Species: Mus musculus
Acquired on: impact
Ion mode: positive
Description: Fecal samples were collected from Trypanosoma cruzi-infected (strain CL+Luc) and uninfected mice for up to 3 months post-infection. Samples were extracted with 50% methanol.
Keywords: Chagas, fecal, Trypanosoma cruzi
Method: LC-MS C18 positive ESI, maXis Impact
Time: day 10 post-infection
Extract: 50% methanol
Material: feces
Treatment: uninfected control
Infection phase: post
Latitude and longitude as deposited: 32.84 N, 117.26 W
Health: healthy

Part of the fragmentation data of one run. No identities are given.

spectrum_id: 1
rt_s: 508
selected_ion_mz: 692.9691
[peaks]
(81.0369;18)
(87.0497;25)
(99.0848;41)
(103.0434;52)
(115.0793;29)
(117.0958;100)
(131.0749;20)
(133.0892;26)
(157.1090;28)
(157.1267;31)
(161.0847;23)
(175.1365;82)
(179.1018;19)
(186.1273;30)
(215.1509;18)
(219.1237;24)
(233.1757;57)
(255.1532;30)
(291.2200;22)
(313.2005;26)
(317.1552;19)
(331.2086;34)
(371.2386;28)
(375.2035;42)
(389.2516;74)
(433.2416;68)
(447.2950;39)
(491.2840;61)
(505.3361;23)
(549.3258;44)
(607.3687;44)
(608.3713;19)
(663.4465;25)
(665.4139;48)
(666.4159;20)
(691.4594;28)
//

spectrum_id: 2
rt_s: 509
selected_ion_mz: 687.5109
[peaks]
(87.0493;18)
(99.0851;17)
(103.0437;41)
(108.0924;22)
(115.0792;26)
(117.0961;100)
(118.0990;11)
(133.0901;22)
(137.1107;16)
(157.1076;20)
(157.1253;22)
(166.1323;13)
(175.1374;72)
(176.1398;15)
(177.1138;16)
(179.1005;11)
(186.1274;28)
(233.1782;52)
(255.1603;10)
(291.2208;18)
(317.1588;12)
(375.2000;14)
(389.2524;31)
(433.2447;20)
(447.2981;23)
(491.2896;17)
(505.3287;16)
(549.3250;26)
(563.3869;10)
(607.3632;23)
(665.4042;25)
(679.4559;9)
(684.4429;20)
(684.9454;10)
(685.4597;92)
(685.9613;60)
//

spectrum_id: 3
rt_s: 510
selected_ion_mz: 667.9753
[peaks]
(87.0498;18)
(99.0861;37)
(108.0902;35)
(115.0794;27)
(117.0582;20)
(117.0950;100)
(118.0999;22)
(133.0910;20)
(137.1121;11)
(157.1255;42)
(159.1431;10)
(175.0987;19)
(175.1366;81)
(186.1249;22)
(215.1450;9)
(233.1791;40)
(255.1587;14)
(291.2151;12)
(313.1997;17)
(331.1815;9)
(331.2117;10)
(371.2436;10)
(389.2210;16)
(389.2538;27)
(447.2565;26)
(505.2972;27)
(505.3327;20)
(563.3354;22)
(563.3762;14)
(564.3704;14)
(621.3829;25)
(622.4114;10)
(641.4378;32)
(664.7502;10)
(665.1061;14)
(665.4699;22)
//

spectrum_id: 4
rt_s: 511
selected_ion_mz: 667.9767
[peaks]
(59.0578;12)
(87.0494;22)
(99.0869;21)
(108.0911;16)
(115.0798;17)
(117.0582;28)
(117.0958;100)
(157.1086;18)
(157.1255;32)
(175.1370;83)
(186.1273;23)
(233.1768;43)
(255.1607;16)
(291.2173;9)
(313.1686;11)
(331.1771;11)
(331.2103;16)
(371.2401;11)
(389.2198;25)
(389.2534;17)
(429.2892;9)
(447.2610;32)
(447.2895;31)
(448.2598;9)
(505.3036;29)
(506.3023;15)
(563.3464;26)
(564.3372;11)
(621.3845;27)
(622.3852;9)
(641.4340;19)
(641.9422;22)
(664.4429;12)
(664.7675;29)
(665.0994;39)
(665.4335;20)
//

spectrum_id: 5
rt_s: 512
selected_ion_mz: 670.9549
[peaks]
(81.0370;26)
(87.0490;16)
(99.0850;27)
(115.0807;23)
(117.0597;43)
(117.0952;85)
(133.0888;13)
(157.1108;28)
(157.1252;24)
(175.1016;22)
(175.1364;100)
(186.1284;33)
(215.1513;16)
(233.1763;49)
(291.2239;14)
(313.1992;31)
(331.1747;21)
(331.2104;44)
(371.2386;24)
(389.2152;32)
(389.2538;55)
(447.2639;59)
(448.2598;18)
(448.3038;12)
(487.3237;15)
(505.3017;41)
(505.3347;35)
(506.3334;11)
(545.3684;15)
(563.3387;42)
(564.3407;24)
(621.3804;45)
(622.3869;24)
(641.4334;58)
(641.9406;36)
//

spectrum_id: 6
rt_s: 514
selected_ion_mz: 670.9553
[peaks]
(87.0475;13)
(99.0852;33)
(115.0803;24)
(117.0583;24)
(117.0954;100)
(133.0921;14)
(157.1070;34)
(175.1376;57)
(177.1205;12)
(186.1285;23)
(215.1487;13)
(233.1794;32)
(255.1611;16)
(313.1719;17)
(313.2009;31)
(331.1782;27)
(331.2086;33)
(371.2440;14)
(389.2228;49)
(389.2538;45)
(447.2572;49)
(447.2984;42)
(448.2737;15)
(505.2993;32)
(505.3367;29)
(545.3711;12)
(563.3400;43)
(564.3423;18)
(610.0809;18)
(621.3842;37)
(621.4266;26)
(622.3890;14)
(641.4332;64)
(641.9333;24)
(642.4423;14)
(669.4162;20)
//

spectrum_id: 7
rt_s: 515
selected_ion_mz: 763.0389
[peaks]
(87.0490;14)
(99.0854;25)
(103.0443;23)
(108.0917;19)
(115.0801;17)
(117.0955;100)
(133.0897;11)
(137.1115;12)
(157.1099;19)
(157.1250;20)
(163.1023;11)
(175.1363;71)
(176.1409;11)
(186.1280;24)
(191.0951;11)
(194.1082;9)
(215.1480;9)
(233.1797;32)
(291.2181;17)
(313.1993;12)
(331.2111;18)
(347.1707;13)
(389.2518;24)
(405.2130;17)
(447.2955;21)
(463.2553;19)
(505.3341;12)
(521.2953;12)
(563.3726;10)
(579.3387;16)
(637.3773;25)
(695.4206;19)
(696.4282;9)
(753.4573;16)
(754.4542;11)
(759.5170;11)
//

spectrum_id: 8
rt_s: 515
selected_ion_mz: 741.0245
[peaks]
(87.0494;14)
(99.0853;23)
(103.0441;21)
(108.0910;21)
(115.0795;25)
(117.0959;100)
(137.1106;11)
(157.1076;21)
(157.1278;30)
(175.1370;75)
(176.1408;11)
(186.1290;29)
(205.1098;16)
(215.1472;11)
(233.1783;36)
(255.1614;9)
(291.2184;14)
(313.2007;11)
(331.2095;10)
(361.1861;10)
(371.2402;9)
(389.2530;20)
(409.2695;8)
(419.2253;17)
(438.2890;7)
(447.2971;26)
(477.2695;10)
(505.3372;14)
(535.3114;13)
(563.3778;13)
(593.3504;24)
(621.4191;13)
(651.3828;13)
(679.4622;9)
(709.4320;17)
(737.5038;12)
//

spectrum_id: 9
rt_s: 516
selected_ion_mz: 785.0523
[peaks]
(81.0368;12)
(87.0496;16)
(99.0860;27)
(103.0437;20)
(108.0906;25)
(115.0807;28)
(117.0961;100)
(131.0743;13)
(133.0905;11)
(137.1109;16)
(157.1282;47)
(175.1366;95)
(176.1416;11)
(186.1284;17)
(207.1234;15)
(215.1541;14)
(233.1777;62)
(235.1189;13)
(291.2144;14)
(371.2421;13)
(389.2539;18)
(391.1964;18)
(404.1616;17)
(447.2937;23)
(448.3061;11)
(505.3295;14)
(507.2765;11)
(563.3765;16)
(565.3196;18)
(623.3613;13)
(681.4077;16)
(739.4426;16)
(781.0295;33)
(781.5273;75)
(782.0302;44)
(782.5461;14)
//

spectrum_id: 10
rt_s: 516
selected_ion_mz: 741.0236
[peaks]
(81.0364;13)
(87.0493;25)
(99.0856;25)
(103.0442;21)
(108.0900;26)
(115.0805;28)
(117.0955;100)
(137.1108;14)
(147.0687;16)
(157.1089;21)
(157.1269;41)
(175.1373;81)
(176.1403;10)
(177.1181;10)
(186.1287;25)
(205.1096;17)
(215.1515;17)
(233.1768;42)
(291.2186;14)
(313.2005;15)
(331.2130;11)
(361.1873;10)
(371.2419;14)
(389.2529;28)
(419.2287;17)
(438.2850;10)
(447.2957;33)
(477.2685;24)
(505.3386;22)
(535.3089;22)
(563.3777;14)
(593.3510;22)
(621.4241;10)
(651.3906;25)
(709.4402;23)
(737.4980;13)
//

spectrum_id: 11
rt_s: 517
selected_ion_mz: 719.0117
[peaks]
(81.0374;8)
(87.0514;14)
(99.0859;22)
(101.1019;10)
(103.0445;33)
(108.0912;37)
(115.0801;26)
(117.0958;92)
(133.0905;11)
(137.1112;13)
(157.1098;16)
(157.1274;36)
(161.0838;17)
(175.1374;100)
(176.1431;8)
(186.1275;21)
(219.1262;11)
(233.1780;41)
(255.1595;11)
(291.2159;16)
(313.2039;17)
(331.2122;20)
(375.2011;14)
(389.2552;22)
(433.2437;14)
(447.3019;18)
(448.3014;8)
(491.2893;22)
(505.3322;19)
(506.3413;9)
(549.3276;22)
(563.3815;8)
(607.3682;23)
(621.4270;9)
(665.4108;22)
(666.4111;10)
//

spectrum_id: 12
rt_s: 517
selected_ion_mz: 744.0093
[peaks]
(81.0364;14)
(87.0498;22)
(99.0857;34)
(103.0436;33)
(108.0920;23)
(115.0801;31)
(117.0958;100)
(147.0686;14)
(157.1094;32)
(157.1262;49)
(175.1378;89)
(176.1375;15)
(186.1277;44)
(215.1517;16)
(233.1788;43)
(273.1908;16)
(313.2020;23)
(331.2125;24)
(361.1858;28)
(371.2439;16)
(389.2547;63)
(419.2267;36)
(447.2935;45)
(448.3015;13)
(477.2689;41)
(505.3325;40)
(535.3105;26)
(563.3787;22)
(593.3553;32)
(621.4210;32)
(622.4230;13)
(651.3951;42)
(679.4637;15)
(709.4368;47)
(710.4396;20)
//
